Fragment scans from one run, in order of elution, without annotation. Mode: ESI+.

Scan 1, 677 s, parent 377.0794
mz,intensity
92.0595,2
137.0568,2
156.1411,3
157.1396,2
162.9439,2
171.1135,2
213.0270,2
213.9780,2
266.9962,2
270.1631,2
290.9369,2
312.1283,2
312.2303,2
332.1323,2
337.1819,1
338.2315,1
340.0274,2
350.0081,2
365.7672,2
368.8988,2
375.3071,4
377.0786,100

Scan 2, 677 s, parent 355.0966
mz,intensity
54.8925,6
109.1035,7
113.0762,11
118.9232,8
156.1378,100
157.1396,13
164.9429,7
177.1297,8
179.0712,8
181.1920,6
184.0739,15
198.9025,6
265.2722,6
287.9236,6
290.1533,6
295.2757,6
303.1783,7
314.1674,6
336.2981,10
352.0141,6
352.3240,6
355.0950,28

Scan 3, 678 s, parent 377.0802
mz,intensity
149.0972,1
156.1377,2
219.9432,1
226.9579,1
263.9222,1
319.0613,1
344.1093,1
369.7746,1
374.2989,1
375.3096,2
377.0783,100

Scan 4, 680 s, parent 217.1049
mz,intensity
116.0027,3
131.0751,7
135.1021,6
164.0368,6
175.1303,10
177.0063,8
193.0022,8
198.0278,3
199.1552,9
202.1432,9
206.0728,6
217.1038,100

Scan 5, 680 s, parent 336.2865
mz,intensity
135.0010,7
184.0722,14
194.1208,7
201.9737,9
206.9508,8
250.2532,6
264.2651,7
286.9923,10
287.2047,9
293.1920,9
303.3065,6
334.2829,7
336.2881,100

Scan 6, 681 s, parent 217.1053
mz,intensity
117.0705,5
128.1118,6
130.9999,6
131.0455,10
158.9284,7
174.9881,6
187.1226,7
194.0044,7
195.1481,7
217.1039,100

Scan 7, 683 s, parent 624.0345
mz,intensity
455.9837,5
475.9961,6
477.9873,5
540.0059,12
622.0303,100
624.0342,5

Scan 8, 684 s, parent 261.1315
mz,intensity
150.9450,6
172.1173,5
178.9754,5
203.1361,9
221.0367,6
222.1833,11
233.1581,4
239.9778,7
245.1198,6
258.0580,6
259.0821,5
259.1686,5
259.2871,6
261.1314,100

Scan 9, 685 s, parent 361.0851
mz,intensity
116.0529,30
172.1152,100
173.1183,12
174.1124,5
184.0726,4
264.2698,5

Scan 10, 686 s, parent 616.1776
mz,intensity
116.0520,8
119.0165,7
172.1165,14
243.1048,7
252.0984,8
306.0021,7
307.2009,7
361.0859,14
424.9812,8
432.9363,8
455.9898,8
511.1461,7
523.9438,7
524.3904,7
524.8782,6
555.1847,10
557.1625,62
558.1690,28
559.1672,12
613.2919,7
614.1720,8
616.1761,100

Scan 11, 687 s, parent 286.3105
mz,intensity
112.0353,16
121.0990,15
123.1201,14
137.1267,11
143.0863,11
145.1026,12
149.0997,14
158.0140,13
159.1367,15
170.9157,10
207.2114,16
220.9479,10
220.9775,12
222.0972,12
232.1836,10
237.9105,9
263.1437,13
268.3018,13
271.2437,14
284.2008,10
284.3350,11
286.3119,100

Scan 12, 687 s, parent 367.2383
mz,intensity
95.0469,8
105.0712,6
116.0538,6
121.0968,6
133.1016,7
135.1160,5
146.1064,7
147.1199,6
156.1346,11
157.1396,5
175.1492,8
184.0725,7
195.1314,5
207.2085,6
265.2755,7
273.9216,7
276.9702,6
323.2592,6
327.2302,7
329.2360,6
341.2285,7
367.2379,100

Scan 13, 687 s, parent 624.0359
mz,intensity
331.9548,5
393.9698,8
413.9737,5
455.9867,5
477.9893,6
540.0097,15
558.0140,5
622.0292,100
624.0282,6

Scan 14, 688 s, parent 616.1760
mz,intensity
116.0563,16
117.0576,9
135.0049,11
173.1134,10
279.1206,9
306.8452,11
324.1256,9
325.9340,10
373.3539,9
445.1081,10
449.1902,9
498.1381,13
524.7504,9
533.9539,9
551.0067,9
552.9097,9
557.1593,60
558.1693,22
559.1662,16
613.3862,12
614.1794,12
616.1754,100

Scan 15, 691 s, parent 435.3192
mz,intensity
102.9745,13
148.1196,9
158.9962,9
162.9452,13
184.0671,10
189.9976,12
210.9640,11
222.9404,12
231.2052,12
248.0732,12
251.1104,11
262.9211,13
264.0323,10
294.1743,11
299.1858,12
304.1703,12
308.1331,9
353.2587,11
366.8686,10
414.2719,11
415.3014,11
435.3185,100

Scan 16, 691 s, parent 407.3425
mz,intensity
163.1518,13
184.0723,27
185.0729,13
191.0305,18
264.2684,22
270.9766,24
271.1586,12
282.2784,12
303.2096,14
326.2037,16
351.0553,14
359.2916,16
364.2482,12
364.7607,22
373.2617,23
374.2582,13
384.3081,13
387.0597,21
389.3222,16
398.3387,23
399.3519,15
407.3412,100

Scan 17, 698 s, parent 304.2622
mz,intensity
107.9631,3
135.0442,4
172.0858,5
174.9854,4
190.0852,3
193.1265,3
203.0554,3
241.1877,4
244.1795,2
272.8322,5
302.1706,2
302.7174,3
304.2595,100

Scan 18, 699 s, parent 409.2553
mz,intensity
136.9310,12
149.1142,14
162.9476,12
177.9888,12
182.0824,13
184.0735,42
189.0577,14
203.1405,12
240.0856,13
250.2562,13
258.1154,13
258.1761,13
263.0983,15
264.2699,47
270.9748,12
281.1824,13
317.1976,12
367.1953,45
371.2635,18
395.2896,12
407.3414,21
409.2538,100

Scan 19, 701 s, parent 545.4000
mz,intensity
135.0014,12
173.0742,9
269.8624,9
270.9849,15
274.2643,12
327.2324,17
385.2723,12
405.1558,10
408.7530,14
411.3846,13
411.7924,10
428.1957,9
435.1837,9
496.2316,14
516.7711,11
521.3597,9
529.4293,12
542.3612,13
543.3198,10
543.4834,12
543.5855,10
545.3950,100

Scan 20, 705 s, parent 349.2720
mz,intensity
135.0072,7
135.1113,7
144.0018,12
180.1193,9
184.0778,8
235.9346,8
266.1058,6
279.2602,6
305.2539,6
306.2492,6
307.2635,7
307.7800,10
309.2176,33
310.2169,10
311.2287,7
311.3165,7
327.2368,7
328.9950,9
333.2357,6
347.1432,7
347.2271,9
349.2698,100

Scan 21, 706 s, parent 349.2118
mz,intensity
109.0162,4
120.0871,5
124.9997,5
126.9453,3
165.0553,4
184.0669,4
194.9951,3
275.0656,4
282.2714,4
288.2409,4
306.2526,4
307.2007,4
309.2184,15
310.0186,3
310.2183,3
311.2238,4
327.1853,4
347.1876,6
347.2543,3
347.2989,4
347.3322,4
349.2107,100

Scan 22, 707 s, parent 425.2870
mz,intensity
129.9904,5
194.9312,7
212.1419,5
266.1447,6
271.0207,5
278.2002,6
287.9572,6
288.9238,4
313.1651,7
314.1672,4
318.1269,6
326.3004,5
329.1466,5
341.1915,4
369.2197,5
377.0003,5
383.2551,5
408.3747,5
423.2686,23
423.3250,7
423.3619,5
425.2834,100

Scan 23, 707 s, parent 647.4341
mz,intensity
167.1071,8
171.0379,11
172.1205,10
199.0652,11
258.1601,9
285.1206,10
319.1927,8
322.2721,8
327.2033,11
343.1950,100
343.3454,9
344.1946,20
347.1839,9
361.2043,38
365.1241,9
376.3050,9
506.5161,8
508.4798,10
568.1801,8
573.1435,10
644.0079,20
647.4277,14

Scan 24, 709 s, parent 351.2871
mz,intensity
133.1063,12
151.0086,12
158.9510,9
176.1194,14
262.2599,11
271.1291,8
274.1787,9
291.2596,11
309.2151,37
309.2730,12
311.1693,8
311.1939,11
319.2997,15
329.2516,13
330.2383,10
331.3005,10
336.1669,9
343.7885,11
349.2073,50
349.2724,23
349.3421,9
351.2879,100

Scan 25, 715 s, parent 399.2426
mz,intensity
151.1479,8
182.0932,7
225.1155,8
239.1337,7
244.0925,11
244.1298,8
255.1345,7
263.2533,8
308.3005,9
321.2028,9
325.7506,9
337.2732,8
338.1875,8
339.2196,19
357.2308,16
368.0429,9
373.2768,8
381.2271,17
387.0163,8
396.3271,9
397.4849,8
399.2391,100

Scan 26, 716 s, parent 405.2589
mz,intensity
116.0520,13
172.1165,16
174.1099,9
184.0693,9
233.0729,11
237.1252,12
253.1928,9
264.3168,11
337.2111,8
337.2703,100
337.6607,9
338.2759,37
339.2764,8
344.2311,12
347.7887,11
350.3059,8
358.1492,7
359.2649,8
364.9075,9
372.2509,8
385.7840,10
403.1031,11

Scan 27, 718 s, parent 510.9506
mz,intensity
185.1135,8
222.1595,10
310.3045,17
328.3228,12
336.2645,12
347.2938,47
347.3918,7
347.7931,28
347.9084,8
348.2961,8
350.2986,13
354.2603,24
354.7714,9
356.2900,15
366.2701,33
367.2688,25
369.2114,13
370.2150,12
384.2787,33
394.2974,7
508.5760,8
510.9517,100

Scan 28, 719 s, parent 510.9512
mz,intensity
185.1161,8
187.0763,8
290.1735,9
309.7139,9
310.3056,8
328.3232,14
347.2952,19
347.7950,31
348.3010,8
348.7633,9
350.3036,12
354.2573,9
356.2934,13
356.8004,18
365.1356,9
366.2657,19
367.2658,12
367.8330,8
369.2122,19
372.2752,9
508.5158,9
510.9504,100

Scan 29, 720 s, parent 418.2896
mz,intensity
107.9694,5
133.0924,6
146.9809,7
147.1112,5
149.0289,6
161.0984,5
173.0924,5
213.1664,5
251.1291,5
305.8001,6
310.3096,6
331.1066,6
337.2695,5
350.3021,100
351.3032,30
352.3015,6
352.8247,5
366.2773,6
369.2084,6
370.2153,11
371.2072,5
375.2095,6

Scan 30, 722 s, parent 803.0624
mz,intensity
116.0531,26
172.1155,84
173.1189,5
432.9958,100
433.9970,23
434.9937,52
435.9953,10
436.9917,6
471.1050,24
472.1055,4
473.1028,12

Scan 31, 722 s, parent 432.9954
mz,intensity
107.9673,15
116.0520,12
117.0575,13
157.1046,10
161.0024,11
172.1136,61
183.0586,14
204.0874,11
227.0748,14
276.1229,14
278.0178,11
286.3284,11
350.3059,9
379.8033,9
393.0519,100
394.0556,31
395.0491,11
411.0737,12
430.3974,10
431.2153,9
431.2649,13
431.4013,9

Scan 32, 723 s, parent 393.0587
mz,intensity
116.0535,29
128.1416,4
172.1155,100
173.1179,13
174.1108,6
188.9659,7
204.0868,14
393.0555,88

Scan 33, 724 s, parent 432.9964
mz,intensity
116.0549,34
117.0576,13
128.1389,10
172.1168,29
204.0949,11
222.9820,14
226.9539,23
250.9716,11
296.9044,14
327.8736,11
358.6619,18
360.3600,12
372.2051,12
393.0552,100
393.2352,11
394.0592,30
395.0589,16
406.1138,19
419.1307,13
431.1702,11
431.3313,12
432.9968,14

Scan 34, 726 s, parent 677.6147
mz,intensity
107.0820,9
116.0520,13
150.1308,8
185.9972,7
204.0891,7
224.0977,7
311.3130,7
350.0974,7
350.2655,41
350.3046,100
351.2649,7
351.3056,35
372.9347,7
391.3390,7
535.5027,36
536.4998,9
537.5237,11
574.4165,7
616.1247,6
616.1718,13
657.4510,7
675.5272,10

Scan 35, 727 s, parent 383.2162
mz,intensity
116.0528,20
117.0554,10
130.9543,4
131.0773,8
156.1407,5
172.1155,76
173.1185,21
174.1172,7
245.8243,4
266.9311,6
307.1903,5
314.9262,7
326.9803,4
331.2152,5
338.3559,4
339.9869,4
341.3092,6
364.2386,5
374.3157,7
381.2707,9
381.3078,7
383.2151,100

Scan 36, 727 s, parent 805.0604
mz,intensity
98.9809,11
116.0539,41
172.1149,97
173.1181,10
174.1098,8
184.0735,100
185.0765,8
363.2100,6
432.9947,80
433.9944,34
434.9931,70
435.9993,23
436.9863,9
471.1040,22
472.1094,11
473.0997,15
475.0980,9
477.3381,7
801.5940,6
801.6732,7
802.5583,7
802.6223,6

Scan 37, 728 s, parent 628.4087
mz,intensity
150.1245,11
184.8996,10
226.9519,9
244.9919,9
268.1322,8
276.9436,8
287.1338,11
293.1543,8
300.2881,9
301.1406,8
315.0003,14
348.2862,11
350.3021,9
422.2039,10
434.8140,8
488.8641,8
489.8194,9
505.2315,9
531.2852,12
561.9309,9
571.4249,8
628.4078,100

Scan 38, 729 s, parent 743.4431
mz,intensity
116.0528,13
172.1154,47
173.1185,5
184.0732,5
383.2159,100
384.2180,27
385.2140,9

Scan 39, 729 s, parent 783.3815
mz,intensity
116.0526,25
156.1390,32
157.1405,11
172.1145,30
184.0736,100
185.0758,7
190.0662,7
250.2533,8
270.9783,9
352.1030,9
383.2138,13
423.1554,94
424.1569,20
425.1503,27
427.1561,7
473.1035,12
547.2619,9
627.2410,9
780.5481,9
781.5580,10
781.5651,9
783.3822,76

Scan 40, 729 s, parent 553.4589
mz,intensity
156.1308,7
161.0783,7
184.8834,7
193.9822,8
200.8609,7
222.9166,8
236.1793,7
252.2681,12
264.1196,7
264.2684,12
264.2975,8
265.2684,14
283.2756,8
315.3079,7
428.8631,10
489.8726,7
509.3242,8
536.5040,21
538.5165,7
551.5021,11
551.5723,8
553.4581,100

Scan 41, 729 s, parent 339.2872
mz,intensity
135.0003,5
172.8282,3
207.0253,2
209.1669,4
246.0086,7
299.1548,5
302.1812,4
303.3101,4
319.1894,4
323.3093,4
335.8093,2
336.9628,3
337.1013,9
337.2713,14
337.7450,2
339.2868,100

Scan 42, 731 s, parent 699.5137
mz,intensity
116.0524,14
117.0602,5
118.0480,5
124.9998,5
138.0863,5
172.1158,45
173.1156,16
174.1123,12
184.0750,14
185.0782,7
280.2657,6
335.2550,18
336.2549,6
381.3020,5
383.2157,100
384.2182,33
385.2127,19
385.2707,7
386.2161,10
561.5223,22
563.5270,5
629.4951,4

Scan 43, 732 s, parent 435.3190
mz,intensity
157.0968,33
159.1066,12
172.1127,12
174.1099,10
219.1117,8
226.9490,10
233.1276,9
248.1671,9
263.1534,10
270.8931,8
311.1411,11
351.1595,8
359.2612,12
368.2073,10
373.0809,8
395.0446,10
396.3075,11
406.2982,9
432.9887,11
433.3674,11
433.4210,11
435.3193,100

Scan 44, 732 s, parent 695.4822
mz,intensity
116.0538,31
118.0437,8
119.0838,9
135.0040,8
158.9836,8
172.1155,36
174.1107,17
184.0745,8
214.1265,9
217.0720,9
335.2581,13
336.2639,9
360.1823,9
366.1556,12
370.7550,10
383.2143,100
384.2227,16
385.2083,11
385.2605,8
409.2318,8
423.1574,8
658.2169,8

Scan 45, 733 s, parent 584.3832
mz,intensity
94.0735,10
135.0026,11
196.0750,11
235.9193,10
272.3067,11
273.1151,11
280.1756,10
282.2775,54
283.2709,13
285.2921,14
300.2886,25
399.2128,15
546.4519,12
558.0081,12
559.0287,12
564.5262,35
565.5289,14
566.5515,12
581.3680,11
581.5168,12
582.5448,25
584.3857,100

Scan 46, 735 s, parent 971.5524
mz,intensity
242.0479,6
291.9494,5
296.1504,6
309.0944,5
331.9945,5
333.1777,5
335.2546,100
336.2552,36
337.1041,10
337.2691,9
340.2880,5
345.1217,6
360.1067,6
399.2089,8
468.8799,6
572.8819,5
642.3073,5
644.0190,6
647.1939,5
659.2792,34
660.2828,10
971.5547,7

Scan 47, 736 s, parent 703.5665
mz,intensity
123.0869,6
124.9998,12
155.0460,6
156.1035,7
184.0738,100
185.0771,8
217.1014,7
280.2589,8
335.2625,7
560.9456,7
561.5260,21
562.5235,11
563.5354,9
564.5508,9
641.5560,6
654.0419,7
659.2843,51
660.2907,47
661.2897,14
662.3128,7
677.3065,6
701.5546,8

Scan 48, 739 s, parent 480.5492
mz,intensity
178.0871,11
184.1156,11
208.0171,8
209.1179,14
250.0484,10
303.1020,10
312.9867,11
317.8573,10
323.2662,11
327.9238,7
335.2478,11
346.1205,7
369.9621,13
410.1703,12
420.2393,7
435.2624,9
439.1222,11
441.2971,11
477.3338,10
478.3854,8
478.4313,16
480.5511,100

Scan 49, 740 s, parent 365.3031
mz,intensity
95.0865,3
184.0724,2
189.0385,2
202.8655,1
252.8730,2
277.2517,2
281.2225,2
282.9606,2
295.9277,1
296.9247,1
299.1924,2
299.9330,2
309.2167,1
311.2954,2
316.3405,2
325.2121,3
347.2655,1
349.2674,2
363.2100,2
363.2404,2
365.3027,100

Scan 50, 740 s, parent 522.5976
mz,intensity
91.0559,7
172.1145,5
173.0845,6
184.0751,7
205.1994,6
268.3017,5
271.3026,6
284.2912,8
288.8833,6
292.0648,10
339.2827,5
358.9669,5
382.2584,6
408.9297,6
466.3062,6
479.1890,9
481.1808,5
519.3337,6
520.4282,6
520.4634,5
520.5854,10
522.5972,100

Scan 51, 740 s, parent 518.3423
mz,intensity
135.0072,10
200.1112,9
290.0601,9
293.2190,8
309.9941,12
348.9030,12
351.8646,12
449.8904,10
461.2916,9
472.2989,9
475.3053,16
477.3336,10
480.3735,13
497.3136,12
515.3456,12
515.3854,15
515.8754,11
516.3611,11
516.4078,23
516.4216,24
516.5370,13
518.3396,100

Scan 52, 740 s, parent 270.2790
mz,intensity
93.0666,11
128.9488,9
130.9999,7
134.9988,11
154.9666,7
155.0806,7
158.9509,11
199.9451,10
227.2008,8
242.2459,12
270.2794,100

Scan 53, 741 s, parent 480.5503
mz,intensity
135.0002,10
236.0171,9
243.3002,10
244.9763,12
249.0550,11
283.2720,10
322.3437,12
364.8884,11
395.2145,10
409.2075,10
411.1745,9
411.8043,11
437.1827,11
439.2616,9
441.2884,10
457.1292,9
465.3097,10
477.3685,9
478.3389,19
478.4355,11
478.7740,11
480.5479,100

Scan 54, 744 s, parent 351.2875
mz,intensity
121.1034,8
124.1091,9
146.8892,13
184.0759,34
185.0728,8
191.1459,12
207.1769,8
218.1083,8
241.2465,9
264.2682,45
265.2692,9
309.2163,26
310.2375,10
311.2393,8
312.2356,8
327.2287,17
331.3049,22
336.2944,9
343.2755,13
349.1838,23
349.2774,19
351.2874,100

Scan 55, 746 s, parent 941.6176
mz,intensity
105.1100,15
141.0510,14
164.1031,17
177.0661,16
262.1406,17
302.2745,14
305.9742,13
324.2116,16
365.3000,15
395.1593,15
396.9812,14
409.1231,15
409.2882,58
411.2845,26
494.5438,14
553.4582,19
603.5043,15
659.3596,19
830.5515,17
881.6133,14
938.4672,14
941.6206,100

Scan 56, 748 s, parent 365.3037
mz,intensity
108.9622,10
183.9266,8
184.8914,6
199.1074,13
215.1760,12
222.1802,7
226.9519,11
264.2731,13
306.2803,7
307.2810,6
320.9980,10
323.1946,6
324.2939,8
325.2121,9
327.2286,13
363.2593,12
365.3026,100

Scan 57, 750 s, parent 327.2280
mz,intensity
97.1010,8
111.0789,7
115.0786,8
129.0686,8
153.1289,9
167.1432,7
182.9967,7
186.2280,8
242.2460,6
261.1330,6
267.2629,6
268.2822,7
271.1257,7
284.2901,18
286.3053,11
289.1778,8
294.7137,8
311.2921,5
311.3201,7
325.2050,6
325.2696,6
327.2266,100

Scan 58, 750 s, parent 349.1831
mz,intensity
124.9981,8
144.1404,10
158.0211,8
171.1135,11
182.1225,11
184.0733,100
185.0810,8
232.1654,7
237.2479,8
256.2580,7
264.2694,85
301.2201,8
303.1817,11
307.2741,9
309.2168,16
311.2218,9
312.9305,7
343.3126,10
347.1544,12
347.2500,16
347.2842,8
349.1782,41

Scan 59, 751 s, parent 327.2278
mz,intensity
107.9673,4
109.0994,4
150.1245,4
150.1440,8
152.1528,6
157.1221,7
164.1541,5
169.2106,6
185.1500,4
186.0841,6
187.1580,5
192.1819,12
195.1731,5
199.1665,7
214.1847,5
248.2486,5
285.2754,3
286.3095,6
313.2474,4
325.2230,5
325.2733,4
327.2268,100

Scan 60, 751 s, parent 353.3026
mz,intensity
95.0819,4
98.9888,4
120.9655,4
121.1032,5
124.9986,9
135.0096,5
184.0734,100
185.0746,7
186.0787,6
239.2384,4
240.2399,5
241.2435,4
250.2522,5
256.2599,8
264.2672,48
265.2711,26
266.2829,5
312.2410,5
335.1896,6
343.2753,4
344.7816,5
353.3036,29

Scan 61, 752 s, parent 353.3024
mz,intensity
125.0018,12
184.0726,100
185.0785,10
224.1781,4
256.2613,13
264.2691,84
265.2712,25
266.2702,5
322.2614,4
343.2843,10
343.7844,6
353.3026,38

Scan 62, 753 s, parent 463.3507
mz,intensity
142.9434,7
154.0439,7
161.0024,10
185.0809,11
185.9971,9
200.0323,12
277.0992,8
327.2262,7
330.9073,9
379.2836,8
395.2461,8
406.3460,10
421.3170,7
424.6569,7
439.1572,10
442.3116,10
447.3022,8
449.3544,10
461.2960,9
461.3353,7
461.3682,12
463.3478,100

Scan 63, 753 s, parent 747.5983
mz,intensity
135.1135,11
166.0694,10
167.9881,9
184.0732,100
185.0810,14
186.0813,9
249.2560,9
265.1910,11
323.1051,9
352.3238,10
389.7617,10
417.2662,9
433.3088,10
480.2295,10
502.5019,11
525.1331,9
542.4955,10
603.5532,14
605.5372,14
644.3916,10
726.5453,10
747.5905,35

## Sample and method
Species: Lactobacillus fermentum
Mass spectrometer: maXis
Preparation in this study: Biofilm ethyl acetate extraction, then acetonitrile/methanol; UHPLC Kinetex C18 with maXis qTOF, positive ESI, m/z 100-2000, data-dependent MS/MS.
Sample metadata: material: biofilm extract
Dataset: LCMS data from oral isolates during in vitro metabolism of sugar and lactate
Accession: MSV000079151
